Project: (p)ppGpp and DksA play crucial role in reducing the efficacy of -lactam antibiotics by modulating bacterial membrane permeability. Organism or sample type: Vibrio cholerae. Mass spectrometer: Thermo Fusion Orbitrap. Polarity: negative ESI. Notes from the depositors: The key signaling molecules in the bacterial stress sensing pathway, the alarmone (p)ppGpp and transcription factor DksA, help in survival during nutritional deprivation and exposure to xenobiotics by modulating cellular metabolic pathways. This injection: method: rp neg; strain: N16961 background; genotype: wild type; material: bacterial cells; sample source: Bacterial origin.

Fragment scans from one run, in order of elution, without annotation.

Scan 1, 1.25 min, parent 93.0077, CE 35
56.1858:999 56.5026:934 73.8041:869 51.4917:852

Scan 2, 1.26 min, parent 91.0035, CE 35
58.6250:999 57.0478:899 81.2580:872 89.1397:858 79.8707:773

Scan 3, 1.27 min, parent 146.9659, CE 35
61.9881:999

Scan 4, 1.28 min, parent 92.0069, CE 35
69.4104:999 89.9153:863 56.7057:844 54.1744:836 76.4247:824 71.2507:820 63.7907:813 59.2280:767 54.1458:737 58.1780:717

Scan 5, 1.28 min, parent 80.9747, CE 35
70.8140:999 63.9592:959

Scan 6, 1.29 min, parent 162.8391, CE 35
162.8389:999 118.9926:465 118.0102:380 60.9717:351 91.1057:342 83.9280:320

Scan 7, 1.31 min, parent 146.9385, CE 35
61.9881:999

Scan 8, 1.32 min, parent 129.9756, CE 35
61.9881:999 89.5226:33 104.6286:33 107.4185:32 78.3154:31 118.2605:30 82.3060:30 82.1378:29 87.9831:28 93.6092:28 52.1107:28 78.2746:28 95.3464:28

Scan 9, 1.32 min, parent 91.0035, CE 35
63.0229:999 61.9479:921 59.0250:844 66.0052:781 76.0425:770

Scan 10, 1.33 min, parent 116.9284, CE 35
99.9255:999 116.9282:700 73.0290:84

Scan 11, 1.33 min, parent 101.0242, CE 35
89.1460:999 90.8071:851 62.4658:812 66.4728:713 50.8978:683

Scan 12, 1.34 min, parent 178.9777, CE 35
134.9878:999 90.9979:960 58.9076:124 69.0062:117

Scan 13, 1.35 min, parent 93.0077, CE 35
54.1665:999 50.8988:965 54.1772:913 88.5718:880 64.2690:873 50.1889:847 75.6349:835 61.8887:830 80.1110:815 65.5622:777

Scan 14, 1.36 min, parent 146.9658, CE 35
61.9881:999 129.0191:75 85.0292:39 57.0343:28 103.0398:28 101.0242:26

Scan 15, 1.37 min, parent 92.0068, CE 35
67.1567:999 62.9508:826 79.4304:780 57.1511:761 75.4970:738 55.8056:712

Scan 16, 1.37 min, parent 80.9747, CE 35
76.7651:999 59.4671:929 64.1986:898 72.6742:840

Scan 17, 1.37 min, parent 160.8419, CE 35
160.8419:999 86.0536:307 115.0398:304 52.0694:278 108.0649:274

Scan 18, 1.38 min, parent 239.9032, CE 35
149.9983:999 149.9799:694 150.0046:678 95.0679:583 149.9738:578 84.8952:560 50.0191:515

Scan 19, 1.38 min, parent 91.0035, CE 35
57.8068:999 70.9084:948 63.4578:945 83.7535:885

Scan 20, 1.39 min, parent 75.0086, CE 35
75.0085:999 52.3542:91 66.5389:83 61.7210:74

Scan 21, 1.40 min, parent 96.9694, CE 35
78.9588:999 79.9571:382 51.9856:23

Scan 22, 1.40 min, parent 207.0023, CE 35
61.9881:999 118.9928:469 162.9826:306 75.0029:284 101.9406:220 127.8698:148 125.8729:112 162.8387:80 163.8473:66 87.9249:60 145.9302:59 117.9351:58 109.9832:54 122.0243:52

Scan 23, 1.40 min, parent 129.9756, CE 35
61.9881:999 90.1203:28 88.0401:25 119.8456:25 70.9543:25

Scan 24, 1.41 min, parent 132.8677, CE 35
132.8672:999 71.0135:571 115.0032:515 87.0083:268 129.0945:215 101.0075:184

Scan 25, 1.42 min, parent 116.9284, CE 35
99.9255:999 116.9282:753 73.0290:85

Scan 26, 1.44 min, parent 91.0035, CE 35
83.6952:999 63.4371:880 77.8819:878 82.9125:851 59.0991:837 58.5916:823 78.0397:797 84.5891:766

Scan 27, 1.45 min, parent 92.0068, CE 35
76.1894:999 60.2732:996 84.0656:989 73.0216:869

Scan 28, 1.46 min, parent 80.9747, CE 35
64.3789:999 67.1059:983 75.9429:824

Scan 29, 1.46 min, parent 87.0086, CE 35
58.8013:999 55.8486:794 64.6926:777 59.2417:758

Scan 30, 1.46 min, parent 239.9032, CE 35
142.0857:999 219.1369:949 136.9393:933

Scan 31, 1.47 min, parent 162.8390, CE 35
162.8387:999 149.9983:708 82.8170:478 118.9918:433 90.1295:394 64.6832:385 135.6340:356 87.5615:352 96.7819:345

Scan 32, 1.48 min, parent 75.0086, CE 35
75.0085:999 72.9927:103 53.3536:74 70.8149:72 52.7892:71 50.6980:65 57.4794:63 63.6421:62

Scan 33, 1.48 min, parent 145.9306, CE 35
101.9332:999 102.0556:792 61.9879:654 124.0574:648 100.9331:581 82.9071:502

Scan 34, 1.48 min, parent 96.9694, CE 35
78.9588:999 79.9571:436 95.0537:22

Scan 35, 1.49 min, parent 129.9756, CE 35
61.9881:999 63.9721:35 59.9860:34 93.0677:34

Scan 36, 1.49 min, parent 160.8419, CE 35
160.8416:999 74.8668:512 126.3204:458 124.8153:452 57.3090:452 56.4079:444 68.4728:444 52.0013:439 65.4345:424 108.8800:422

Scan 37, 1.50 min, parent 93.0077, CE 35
67.4978:999 50.2762:976 84.6432:970 59.7370:952 79.9160:934 84.2352:932

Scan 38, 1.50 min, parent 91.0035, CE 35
69.4903:999 58.9326:976 82.9524:861 87.5168:845 75.7759:813

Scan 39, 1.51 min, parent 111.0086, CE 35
102.2624:999 92.4525:868 55.6720:867 64.1688:866

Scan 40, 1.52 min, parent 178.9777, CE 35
90.9979:999 134.9877:906 173.5430:201 85.2141:140 171.9688:139 86.4362:132 95.2504:129 151.3188:125 95.5582:124 58.1454:124

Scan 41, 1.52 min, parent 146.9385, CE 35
61.9881:999 129.0192:49 85.0291:25

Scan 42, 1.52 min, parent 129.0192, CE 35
64.5050:999 85.0291:988 61.4773:948 80.7856:929 98.7377:884 50.8680:838 55.7093:828 52.3076:828

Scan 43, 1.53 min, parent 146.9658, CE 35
61.9881:999 129.0190:29

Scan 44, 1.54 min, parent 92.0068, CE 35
51.3793:999 60.4712:981 70.1355:940 63.1540:925 53.4266:876 65.7295:837

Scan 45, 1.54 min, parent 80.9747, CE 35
69.0145:999 61.9573:974 68.8110:968 77.7636:954 54.3366:939 51.6335:894

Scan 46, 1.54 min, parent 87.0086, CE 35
87.0082:999 82.9206:910 54.0336:866 67.0138:798

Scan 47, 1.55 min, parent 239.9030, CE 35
71.7050:999 77.3059:974 85.4896:932 78.0084:863 61.1283:852 90.5083:842 101.4563:838 198.9644:824

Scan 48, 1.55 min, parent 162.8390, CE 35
162.8387:999 121.2222:330 58.7757:330 100.4786:306 75.2549:304 147.1958:285 76.1073:279 78.4913:274 66.7268:273 50.7145:266

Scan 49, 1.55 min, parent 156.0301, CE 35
150.0076:999 149.9881:996 149.9817:837 149.9751:739

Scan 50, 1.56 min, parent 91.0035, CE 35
60.9097:999 70.4677:972 69.4152:902 61.7615:864 74.1547:804 53.5110:742

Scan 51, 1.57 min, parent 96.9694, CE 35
78.9588:999 79.9571:470 59.2967:25 57.3865:25 61.8563:23

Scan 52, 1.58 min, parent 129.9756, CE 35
61.9881:999 94.9067:33 82.9095:31 57.9234:28

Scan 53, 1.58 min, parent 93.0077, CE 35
58.3315:999

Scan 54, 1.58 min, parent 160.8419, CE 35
160.8415:999 61.9880:352 52.0092:308 63.0311:294 117.9218:289 156.8114:275

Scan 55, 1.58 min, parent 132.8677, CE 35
132.8674:999 87.0082:708 71.0135:612 115.0035:471

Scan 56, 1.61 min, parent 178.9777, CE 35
90.9978:999 134.9876:758 120.0717:121 97.9017:120 154.0575:119

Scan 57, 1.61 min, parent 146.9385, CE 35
61.9881:999

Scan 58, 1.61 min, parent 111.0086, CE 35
77.4642:999 95.8924:973 89.8570:968 52.5139:963 52.7421:921 66.8417:910 71.2997:888 77.9521:864 102.5763:819 54.0960:802

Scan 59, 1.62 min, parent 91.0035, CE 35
86.9969:999 85.9467:988 61.4246:921 63.4299:913 53.5511:827 59.0083:807 52.1712:787

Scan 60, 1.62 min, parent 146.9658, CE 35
61.9881:999

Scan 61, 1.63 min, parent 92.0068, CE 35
58.3972:999 83.0044:789

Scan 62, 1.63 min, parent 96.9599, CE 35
78.9588:999 96.9598:952 79.9571:495 58.1559:28 82.3488:24

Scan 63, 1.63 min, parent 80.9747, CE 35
51.9543:999 60.4732:767 51.9867:752

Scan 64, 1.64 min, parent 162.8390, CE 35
162.8386:999 157.9503:288 128.9924:287 92.9207:266

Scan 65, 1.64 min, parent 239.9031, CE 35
173.5550:999 80.4957:542 205.8813:540 83.5351:500 174.4907:475 81.6041:458 166.2214:454 79.2163:449 80.2755:443 80.1252:433 58.8882:430 97.9307:428 166.3305:399

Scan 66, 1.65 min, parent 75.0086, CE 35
75.0085:999 72.9929:145 62.2723:87

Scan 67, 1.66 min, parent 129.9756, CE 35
61.9881:999 96.1649:34 104.6261:27 89.0836:26 54.7609:26 54.2469:25 58.4211:25 60.5503:23 58.2311:23

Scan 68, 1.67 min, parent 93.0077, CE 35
73.6728:999 68.5669:884 64.8246:816

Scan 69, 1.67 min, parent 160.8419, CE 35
160.8417:999 107.6177:630 152.4300:618 61.9880:591 112.2689:562 110.1682:515 64.2011:512 55.1771:493 101.5332:486 51.9316:457

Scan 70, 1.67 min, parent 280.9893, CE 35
87.0082:999 127.0009:700 176.9777:470 150.0106:465 190.9662:384 149.9904:382 213.0018:358 150.0038:350 249.7965:343 87.9366:333 141.8751:293 72.8989:276 109.1426:268

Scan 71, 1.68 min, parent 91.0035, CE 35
57.3904:999 68.0723:976 88.5926:932 69.0120:915 77.8683:907 64.4830:889 58.4404:869 83.7580:840 51.4447:839 52.0146:838 60.5287:836 73.8214:787

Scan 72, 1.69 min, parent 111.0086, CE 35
55.0711:999 104.9286:956 58.0502:931 50.9549:915 94.8585:893 100.1010:888 81.1014:876 60.0379:870 67.0356:866 67.9196:863 84.8819:851 83.9137:848 106.0923:843 100.1060:839

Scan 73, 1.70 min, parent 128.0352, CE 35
128.0351:999 123.9555:108 54.3921:92 103.7199:91 58.4289:86 62.8839:81

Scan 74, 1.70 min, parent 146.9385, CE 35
61.9881:999

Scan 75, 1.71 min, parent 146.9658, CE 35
61.9881:999

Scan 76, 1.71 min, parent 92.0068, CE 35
64.6392:999 81.6162:991 77.0257:938 50.8250:922 88.2552:905 55.4631:891 75.9614:848 71.5837:830 76.6770:815 54.6825:805

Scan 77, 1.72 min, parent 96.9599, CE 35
96.9599:999 78.9588:850 79.9571:450 71.0548:27

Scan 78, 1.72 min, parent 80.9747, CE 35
76.0146:999 66.5389:905 67.3519:901 56.3049:881 78.7839:852 77.4442:832

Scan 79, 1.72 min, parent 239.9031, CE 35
80.9770:999 141.1460:942 156.0502:933 103.9371:840

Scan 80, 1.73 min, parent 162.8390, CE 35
162.8387:999 103.1216:448 73.0984:419 59.8907:365 51.9625:337

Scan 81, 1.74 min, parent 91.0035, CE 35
59.5862:999 55.1190:880 83.3869:820 50.6104:787

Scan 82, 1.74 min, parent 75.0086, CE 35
75.0085:999 72.9927:123 68.6087:91 63.1375:78 67.9351:73 52.4957:71 69.1151:69

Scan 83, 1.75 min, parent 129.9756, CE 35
61.9881:999 94.9508:30 90.0136:26 70.1816:25 51.8423:25 55.2221:24 59.8558:23 76.3444:23 120.7281:23 93.8513:22 51.8759:22 52.7072:22 69.2382:21

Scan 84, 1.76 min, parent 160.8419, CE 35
160.8416:999 104.9856:677 114.0956:509 51.9406:476 103.8872:462

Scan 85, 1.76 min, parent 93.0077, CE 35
59.5369:999 70.3681:907 53.9067:845 91.1109:757 58.3391:746 72.7241:701

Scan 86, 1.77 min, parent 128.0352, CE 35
128.0350:999 105.6798:81 56.1340:72 58.5391:65 100.6918:65

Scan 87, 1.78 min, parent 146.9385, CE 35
61.9881:999

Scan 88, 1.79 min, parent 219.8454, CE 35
129.8669:999 135.0309:776 149.9909:598 108.0898:515 58.0575:508 149.9768:500 130.8739:500 149.9837:471 73.0168:460 127.1176:451 150.0115:444 155.0671:430 95.9130:409

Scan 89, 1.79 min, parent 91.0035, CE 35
72.7793:999 66.7765:966 51.9087:792

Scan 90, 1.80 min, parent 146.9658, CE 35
61.9881:999

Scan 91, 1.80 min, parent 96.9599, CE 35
96.9598:999 78.9588:818 79.9571:507 88.9120:27 92.0939:26 64.0878:24
